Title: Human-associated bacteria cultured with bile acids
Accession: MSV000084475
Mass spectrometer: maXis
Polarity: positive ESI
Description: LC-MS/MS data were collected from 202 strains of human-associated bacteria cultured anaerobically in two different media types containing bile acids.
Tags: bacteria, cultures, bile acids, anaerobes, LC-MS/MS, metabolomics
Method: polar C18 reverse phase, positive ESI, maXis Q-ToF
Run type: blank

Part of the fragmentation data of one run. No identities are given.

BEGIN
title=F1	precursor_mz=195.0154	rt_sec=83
98.058 | 11.0%
100.940 | 5.9%
107.048 | 16.5%
126.038 | 6.5%
128.960 | 7.3%
133.910 | 6.3%
135.042 | 100.0%
138.953 | 5.7%
141.969 | 6.6%
152.931 | 4.3%
152.993 | 6.3%
153.067 | 6.0%
156.934 | 5.1%
158.977 | 4.2%
161.956 | 5.3%
170.928 | 5.3%
176.082 | 4.9%
186.936 | 6.3%
END

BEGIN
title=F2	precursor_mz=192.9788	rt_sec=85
84.959 | 25.4%
90.901 | 7.9%
97.969 | 11.3%
100.941 | 9.4%
107.047 | 45.6%
115.995 | 8.4%
118.039 | 12.2%
121.969 | 6.5%
130.935 | 8.9%
131.003 | 7.9%
135.043 | 100.0%
135.118 | 7.2%
138.969 | 10.6%
139.978 | 16.1%
150.974 | 9.4%
158.927 | 9.4%
164.991 | 10.6%
165.999 | 12.2%
END

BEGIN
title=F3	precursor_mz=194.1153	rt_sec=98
84.965 | 8.7%
89.944 | 7.3%
107.049 | 50.7%
108.051 | 7.1%
108.997 | 5.9%
113.964 | 6.7%
114.975 | 7.3%
119.959 | 6.2%
125.936 | 5.4%
128.937 | 6.5%
135.043 | 100.0%
136.989 | 5.4%
155.003 | 6.2%
155.080 | 6.2%
166.926 | 6.0%
168.920 | 6.2%
176.932 | 6.3%
190.067 | 5.7%
END

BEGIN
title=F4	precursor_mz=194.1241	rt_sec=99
82.935 | 7.8%
82.958 | 7.2%
86.974 | 9.4%
88.952 | 8.0%
102.945 | 8.8%
107.048 | 100.0%
108.054 | 8.2%
113.941 | 10.2%
115.966 | 7.6%
135.042 | 88.7%
135.951 | 9.0%
136.049 | 12.1%
140.953 | 8.2%
140.986 | 10.0%
152.956 | 14.7%
164.037 | 7.4%
176.026 | 8.4%
176.930 | 8.4%
END

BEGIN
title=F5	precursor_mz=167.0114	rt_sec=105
84.958 | 100.0%
100.932 | 9.1%
102.970 | 6.7%
103.054 | 37.7%
106.061 | 7.3%
107.951 | 7.1%
120.078 | 5.6%
139.120 | 12.9%
154.070 | 5.4%
END

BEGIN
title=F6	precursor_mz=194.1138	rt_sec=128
84.958 | 15.0%
90.903 | 6.5%
90.949 | 9.6%
94.095 | 8.8%
98.060 | 9.2%
107.049 | 100.0%
108.048 | 7.9%
110.059 | 6.9%
110.913 | 8.3%
118.946 | 9.0%
131.049 | 7.8%
132.003 | 8.8%
133.024 | 10.1%
135.045 | 42.6%
147.032 | 9.7%
152.961 | 7.2%
154.925 | 7.0%
186.932 | 17.0%
END

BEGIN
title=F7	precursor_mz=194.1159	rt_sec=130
102.941 | 6.0%
107.050 | 42.8%
130.998 | 9.2%
135.043 | 100.0%
136.042 | 7.6%
140.947 | 7.3%
140.978 | 10.5%
150.126 | 6.2%
150.977 | 8.0%
153.066 | 8.7%
168.925 | 6.6%
END

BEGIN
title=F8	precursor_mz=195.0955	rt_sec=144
79.053 | 5.0%
98.071 | 8.9%
103.929 | 6.3%
106.900 | 5.1%
107.047 | 56.0%
128.072 | 5.8%
132.901 | 4.1%
133.066 | 5.5%
135.043 | 100.0%
136.047 | 10.6%
136.084 | 5.1%
137.941 | 5.4%
152.105 | 5.5%
174.988 | 6.9%
180.097 | 5.2%
END

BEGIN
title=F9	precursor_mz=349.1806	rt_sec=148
93.983 | 10.5%
98.987 | 11.3%
114.957 | 10.2%
169.016 | 8.7%
170.092 | 10.8%
201.904 | 12.6%
210.903 | 12.6%
220.851 | 12.6%
249.967 | 10.2%
255.868 | 13.4%
264.986 | 8.9%
271.930 | 9.7%
276.908 | 9.2%
298.049 | 10.5%
304.893 | 13.6%
308.994 | 10.0%
334.879 | 13.9%
349.182 | 100.0%
END

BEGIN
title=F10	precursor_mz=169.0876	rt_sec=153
84.958 | 100.0%
88.952 | 16.0%
91.054 | 6.8%
93.032 | 7.0%
95.082 | 9.1%
98.059 | 7.2%
113.061 | 8.3%
114.958 | 7.9%
141.958 | 5.5%
142.999 | 6.8%
150.134 | 5.3%
153.028 | 12.1%
155.969 | 7.9%
END

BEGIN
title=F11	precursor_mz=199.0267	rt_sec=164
81.960 | 6.3%
89.938 | 5.3%
90.943 | 5.0%
91.054 | 100.0%
116.933 | 6.6%
116.975 | 8.1%
128.951 | 11.3%
131.975 | 10.7%
137.958 | 5.0%
142.950 | 7.9%
153.051 | 5.0%
155.976 | 5.9%
158.968 | 9.2%
166.081 | 13.8%
174.982 | 5.4%
175.990 | 6.6%
176.899 | 6.6%
197.125 | 8.9%
END

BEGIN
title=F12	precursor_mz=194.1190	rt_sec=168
86.955 | 8.5%
107.048 | 49.0%
109.928 | 8.9%
118.945 | 7.8%
124.107 | 7.3%
127.058 | 7.1%
127.082 | 8.9%
133.032 | 6.4%
134.059 | 6.6%
135.044 | 100.0%
136.938 | 5.9%
149.959 | 6.6%
152.065 | 7.1%
152.903 | 9.1%
165.095 | 5.7%
173.024 | 6.2%
192.178 | 9.6%
194.117 | 28.2%
END
